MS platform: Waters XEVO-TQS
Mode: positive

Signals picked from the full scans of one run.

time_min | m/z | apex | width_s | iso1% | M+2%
3.02 | 97.163 | 1.9e7 | 24 | - | -
3.06 | 185.275 | 6.7e7 | 20 | - | -
3.06 | 185.212 | 6.4e7 | 22 | - | -
3.06 | 185.086 | 6.1e7 | 22 | - | -
3.06 | 184.896 | 6.1e7 | 22 | - | -
3.06 | 185.023 | 6.1e7 | 22 | - | -
3.06 | 185.149 | 6.0e7 | 22 | - | -
3.06 | 184.959 | 5.9e7 | 22 | - | -
3.06 | 184.770 | 5.7e7 | 22 | - | -
3.06 | 185.338 | 5.5e7 | 20 | - | -
3.06 | 184.707 | 5.2e7 | 22 | - | -
3.06 | 184.644 | 5.1e7 | 22 | - | -
3.06 | 184.581 | 4.3e7 | 20 | - | -
3.06 | 184.518 | 3.1e7 | 16 | - | -
3.06 | 216.030 | 2.7e7 | 20 | - | -
3.06 | 216.093 | 2.7e7 | 20 | - | -
3.06 | 215.967 | 2.5e7 | 22 | - | -
3.06 | 216.156 | 2.4e7 | 20 | - | -
3.06 | 157.039 | 2.3e7 | 12 | - | -
3.06 | 216.219 | 2.3e7 | 20 | - | -
3.06 | 327.006 | 2.2e7 | 14 | - | -
3.06 | 327.132 | 2.2e7 | 28 | - | -
3.06 | 157.102 | 2.2e7 | 8 | - | -
3.06 | 156.850 | 2.1e7 | 12 | - | -
3.09 | 184.833 | 6.1e7 | 22 | - | -
3.13 | 303.185 | 2.8e7 | 20 | - | -
3.13 | 303.122 | 2.6e7 | 14 | - | -
3.13 | 302.807 | 2.6e7 | 12 | - | -
3.13 | 488.567 | 2.4e7 | 24 | - | -
3.13 | 303.248 | 2.4e7 | 14 | - | -
3.13 | 488.441 | 2.4e7 | 24 | - | -
3.13 | 303.059 | 2.3e7 | 32 | - | -
3.13 | 488.630 | 2.2e7 | 18 | - | -
3.16 | 302.681 | 2.4e7 | 18 | - | -
3.16 | 303.311 | 2.1e7 | 14 | - | -
3.19 | 241.049 | 3.1e7 | 30 | - | -
3.19 | 240.923 | 2.8e7 | 30 | - | -
3.19 | 374.329 | 2.1e7 | 12 | - | -
3.23 | 239.663 | 4.9e7 | 38 | - | -
3.23 | 240.671 | 3.7e7 | 40 | - | -
3.23 | 241.112 | 3.2e7 | 38 | - | -
3.23 | 330.471 | 3.0e7 | 18 | - | -
3.23 | 402.055 | 3.0e7 | 40 | 80 | -
3.23 | 240.734 | 2.9e7 | 40 | - | -
3.23 | 402.307 | 2.8e7 | 40 | - | -
3.23 | 241.301 | 2.8e7 | 30 | - | -
3.23 | 402.118 | 2.8e7 | 40 | - | -
3.23 | 402.181 | 2.7e7 | 40 | - | -
3.23 | 402.433 | 2.7e7 | 40 | - | -
3.23 | 335.513 | 2.7e7 | 28 | - | -
3.23 | 402.244 | 2.7e7 | 40 | - | -
3.23 | 402.370 | 2.7e7 | 40 | - | -
3.23 | 241.364 | 2.6e7 | 30 | - | -
3.23 | 401.992 | 2.5e7 | 20 | - | -
3.23 | 401.929 | 2.5e7 | 40 | - | -
3.23 | 402.496 | 2.5e7 | 40 | - | -
3.23 | 330.534 | 2.3e7 | 20 | - | -
3.23 | 401.866 | 2.3e7 | 16 | - | -
3.23 | 374.077 | 2.2e7 | 16 | - | -
3.26 | 167.880 | 2.6e7 | 24 | - | -
3.26 | 259.136 | 2.3e7 | 12 | - | -
3.26 | 428.204 | 2.3e7 | 20 | - | -
3.26 | 428.330 | 2.2e7 | 20 | - | -
3.26 | 427.889 | 2.1e7 | 14 | - | -
3.26 | 428.393 | 2.0e7 | 18 | - | -
3.26 | 373.951 | 1.9e7 | 12 | - | -
3.29 | 201.030 | 1.0e8 | 26 | - | -
3.29 | 200.967 | 1.0e8 | 26 | 23 | -
3.29 | 200.904 | 9.9e7 | 26 | 43 | -
3.29 | 200.841 | 9.7e7 | 26 | - | -
3.29 | 201.093 | 9.4e7 | 26 | - | -
3.29 | 201.220 | 9.1e7 | 28 | - | -
3.29 | 201.157 | 9.0e7 | 28 | - | -
3.29 | 200.778 | 8.8e7 | 26 | - | -
3.29 | 200.715 | 8.1e7 | 28 | - | -
3.29 | 201.283 | 8.0e7 | 28 | - | -
3.29 | 201.346 | 7.0e7 | 26 | - | -
3.29 | 200.652 | 6.8e7 | 28 | - | -
3.29 | 268.211 | 6.6e7 | 38 | - | -
3.29 | 268.274 | 6.4e7 | 40 | - | -
3.29 | 200.589 | 6.4e7 | 26 | - | -
3.29 | 268.148 | 6.4e7 | 38 | 39 | -
3.29 | 268.337 | 6.4e7 | 40 | - | -
3.29 | 268.463 | 6.0e7 | 38 | - | -
3.29 | 268.085 | 6.0e7 | 42 | 57 | -
3.29 | 268.022 | 6.0e7 | 38 | - | -
3.29 | 268.400 | 5.8e7 | 40 | - | -
3.29 | 267.896 | 5.6e7 | 40 | - | -
3.29 | 267.959 | 5.4e7 | 42 | - | -
3.29 | 268.526 | 5.3e7 | 40 | - | -
3.29 | 200.526 | 4.9e7 | 32 | - | -
3.29 | 267.833 | 4.8e7 | 38 | - | -
3.29 | 267.769 | 4.5e7 | 38 | - | -
3.29 | 267.706 | 4.0e7 | 40 | - | -
3.29 | 387.688 | 3.2e7 | 42 | - | -
3.29 | 428.141 | 2.3e7 | 18 | - | -
3.29 | 259.262 | 2.3e7 | 16 | - | -
3.29 | 200.463 | 2.3e7 | 8 | - | -
3.29 | 428.267 | 2.2e7 | 18 | - | -
3.29 | 428.078 | 2.2e7 | 18 | - | -
